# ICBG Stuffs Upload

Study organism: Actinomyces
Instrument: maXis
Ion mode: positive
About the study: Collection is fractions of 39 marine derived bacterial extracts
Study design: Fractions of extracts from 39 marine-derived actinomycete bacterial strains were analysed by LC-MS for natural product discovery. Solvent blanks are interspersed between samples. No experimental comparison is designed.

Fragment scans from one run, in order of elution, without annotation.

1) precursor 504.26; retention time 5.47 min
m/z 58.09 ... 18 | 94.23 ... 18 | 133.08 ... 19 | 140.40 ... 22 | 166.09 ... 19 | 228.41 ... 18 | 235.07 ... 19 | 248.06 ... 19 | 250.07 ... 19 | 262.16 ... 21 | 272.11 ... 19 | 293.11 ... 23 | 310.42 ... 21 | 312.51 ... 19 | 343.23 ... 18 | 375.20 ... 18 | 375.23 ... 20 | 400.56 ... 21 | 421.11 ... 19 | 424.83 ... 18 | 443.26 ... 21 | 450.23 ... 20 | 456.81 ... 22 | 468.26 ... 21 | 486.25 ... 19 | 488.25 ... 32 | 489.48 ... 29 | 504.26 ... 100.

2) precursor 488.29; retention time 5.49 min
m/z 129.58 ... 23 | 145.01 ... 16 | 150.75 ... 22 | 185.13 ... 18 | 190.11 ... 16 | 215.15 ... 20 | 219.12 ... 20 | 221.07 ... 17 | 228.64 ... 17 | 251.12 ... 17 | 253.91 ... 16 | 276.13 ... 18 | 285.64 ... 20 | 305.83 ... 16 | 313.19 ... 17 | 316.85 ... 20 | 327.15 ... 18 | 334.86 ... 18 | 359.10 ... 19 | 393.84 ... 23 | 413.26 ... 42 | 414.26 ... 24 | 428.86 ... 22 | 446.53 ... 19 | 447.29 ... 17 | 470.29 ... 18 | 472.29 ... 16 | 488.30 ... 100.

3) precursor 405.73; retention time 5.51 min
m/z 51.05 ... 25 | 74.51 ... 27 | 87.64 ... 26 | 91.06 ... 28 | 112.06 ... 25 | 112.09 ... 57 | 115.06 ... 29 | 120.08 ... 31 | 132.08 ... 100 | 133.08 ... 45 | 153.07 ... 50 | 168.15 ... 25 | 168.52 ... 26 | 169.13 ... 39 | 183.09 ... 64 | 194.13 ... 37 | 195.12 ... 39 | 201.10 ... 35 | 207.13 ... 27 | 213.14 ... 30 | 229.17 ... 26 | 234.64 ... 29 | 237.13 ... 36 | 251.09 ... 25 | 278.18 ... 27 | 321.88 ... 28 | 328.89 ... 30 | 382.86 ... 31.

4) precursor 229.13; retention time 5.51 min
m/z 49.83 ... 26 | 99.77 ... 28 | 103.05 ... 31 | 107.06 ... 42 | 112.69 ... 26 | 120.08 ... 24 | 124.14 ... 29 | 129.07 ... 27 | 129.35 ... 25 | 130.07 ... 41 | 130.09 ... 25 | 136.06 ... 52 | 138.08 ... 24 | 157.08 ... 33 | 158.06 ... 23 | 159.09 ... 28 | 168.91 ... 33 | 171.09 ... 23 | 185.11 ... 44 | 186.97 ... 24 | 193.44 ... 30 | 204.94 ... 32 | 209.96 ... 28 | 213.10 ... 58 | 214.11 ... 100 | 214.14 ... 24 | 215.11 ... 41 | 229.13 ... 54.

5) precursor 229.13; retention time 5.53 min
m/z 49.21 ... 17 | 49.70 ... 17 | 63.49 ... 19 | 89.04 ... 19 | 103.05 ... 39 | 103.11 ... 18 | 107.06 ... 25 | 109.08 ... 31 | 117.07 ... 27 | 118.06 ... 18 | 130.07 ... 47 | 132.08 ... 27 | 135.06 ... 31 | 136.06 ... 38 | 137.07 ... 47 | 143.04 ... 19 | 144.08 ... 40 | 145.45 ... 20 | 159.09 ... 19 | 165.92 ... 17 | 171.09 ... 23 | 185.10 ... 42 | 186.11 ... 21 | 187.09 ... 39 | 199.08 ... 21 | 213.10 ... 100 | 214.11 ... 98 | 215.11 ... 27.

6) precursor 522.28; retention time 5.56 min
m/z 65.92 ... 24 | 77.80 ... 19 | 121.09 ... 20 | 124.08 ... 23 | 145.75 ... 26 | 148.00 ... 100 | 159.07 ... 21 | 169.76 ... 19 | 188.15 ... 20 | 189.11 ... 23 | 225.13 ... 25 | 232.64 ... 26 | 269.38 ... 20 | 273.47 ... 25 | 276.15 ... 22 | 282.90 ... 22 | 292.88 ... 20 | 318.85 ... 20 | 330.47 ... 20 | 339.48 ... 20 | 352.50 ... 19 | 413.89 ... 19 | 421.90 ... 22 | 485.77 ... 19 | 486.27 ... 62 | 487.29 ... 31 | 503.80 ... 22 | 504.21 ... 22.

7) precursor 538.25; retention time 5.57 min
m/z 124.58 ... 24 | 129.09 ... 26 | 135.73 ... 23 | 149.95 ... 23 | 211.11 ... 21 | 233.07 ... 24 | 242.14 ... 24 | 254.16 ... 24 | 270.94 ... 25 | 304.17 ... 29 | 350.88 ... 22 | 372.82 ... 28 | 386.47 ... 22 | 395.47 ... 25 | 400.76 ... 22 | 410.85 ... 24 | 413.21 ... 22 | 426.51 ... 25 | 432.25 ... 25 | 467.11 ... 20 | 474.19 ... 20 | 502.23 ... 44 | 504.23 ... 21 | 520.24 ... 28 | 521.24 ... 38 | 536.23 ... 29 | 536.30 ... 32 | 538.26 ... 100.

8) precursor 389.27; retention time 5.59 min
m/z 122.52 ... 59 | 143.09 ... 49 | 145.11 ... 55 | 160.13 ... 53 | 161.12 ... 50 | 174.13 ... 49 | 183.12 ... 48 | 184.12 ... 55 | 196.11 ... 61 | 203.18 ... 49 | 207.12 ... 51 | 211.14 ... 55 | 216.64 ... 48 | 217.14 ... 55 | 221.96 ... 50 | 243.14 ... 54 | 259.06 ... 61 | 274.90 ... 54 | 296.93 ... 50 | 303.37 ... 62 | 311.20 ... 57 | 315.20 ... 53 | 317.22 ... 100 | 318.90 ... 51 | 335.24 ... 66 | 353.24 ... 50 | 354.25 ... 72 | 376.22 ... 50.

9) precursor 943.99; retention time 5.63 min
m/z 251.95 ... 5 | 354.19 ... 32 | 401.25 ... 31 | 414.46 ... 21 | 430.27 ... 46 | 484.83 ... 33 | 504.97 ... 42 | 523.28 ... 33 | 529.25 ... 39 | 544.26 ... 23 | 545.25 ... 42 | 561.26 ... 25 | 562.25 ... 26 | 601.19 ... 43 | 677.73 ... 19 | 702.40 ... 34 | 709.04 ... 25 | 715.24 ... 47 | 740.72 ... 33 | 810.51 ... 62 | 814.39 ... 38 | 818.13 ... 34 | 825.44 ... 29 | 866.28 ... 20 | 941.47 ... 28 | 944.00 ... 100.

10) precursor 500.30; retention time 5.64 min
m/z 99.31 ... 29 | 102.35 ... 32 | 105.07 ... 28 | 126.02 ... 78 | 127.02 ... 28 | 133.10 ... 28 | 147.12 ... 28 | 148.13 ... 29 | 161.13 ... 48 | 163.04 ... 29 | 164.12 ... 29 | 185.13 ... 51 | 190.17 ... 29 | 203.18 ... 47 | 211.15 ... 55 | 214.16 ... 42 | 229.16 ... 38 | 236.09 ... 30 | 245.19 ... 34 | 254.23 ... 29 | 260.70 ... 31 | 296.26 ... 28 | 339.27 ... 37 | 340.27 ... 38 | 418.33 ... 36 | 464.28 ... 100 | 465.27 ... 34 | 466.28 ... 29.

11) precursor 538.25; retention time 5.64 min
m/z 95.01 ... 15 | 133.08 ... 15 | 154.01 ... 20 | 159.07 ... 15 | 167.94 ... 16 | 204.97 ... 19 | 205.78 ... 20 | 229.92 ... 16 | 312.48 ... 16 | 330.48 ... 14 | 348.43 ... 17 | 386.54 ... 14 | 394.11 ... 19 | 427.55 ... 18 | 451.16 ... 15 | 460.52 ... 21 | 468.91 ... 14 | 470.89 ... 15 | 484.23 ... 20 | 487.60 ... 16 | 500.23 ... 16 | 502.23 ... 36 | 503.23 ... 19 | 504.25 ... 14 | 520.25 ... 50 | 521.23 ... 21 | 522.23 ... 15 | 538.25 ... 100.

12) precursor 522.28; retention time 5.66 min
m/z 49.02 ... 15 | 81.06 ... 12 | 83.82 ... 13 | 120.55 ... 13 | 122.36 ... 14 | 129.11 ... 13 | 148.00 ... 100 | 187.14 ... 12 | 201.16 ... 15 | 213.17 ... 12 | 229.16 ... 13 | 263.14 ... 13 | 279.30 ... 12 | 313.12 ... 13 | 341.54 ... 19 | 361.17 ... 12 | 368.91 ... 13 | 379.51 ... 15 | 395.48 ... 12 | 397.27 ... 38 | 397.31 ... 12 | 398.28 ... 16 | 486.26 ... 46 | 487.27 ... 30 | 488.25 ... 18 | 504.27 ... 34 | 505.28 ... 12 | 522.28 ... 19.
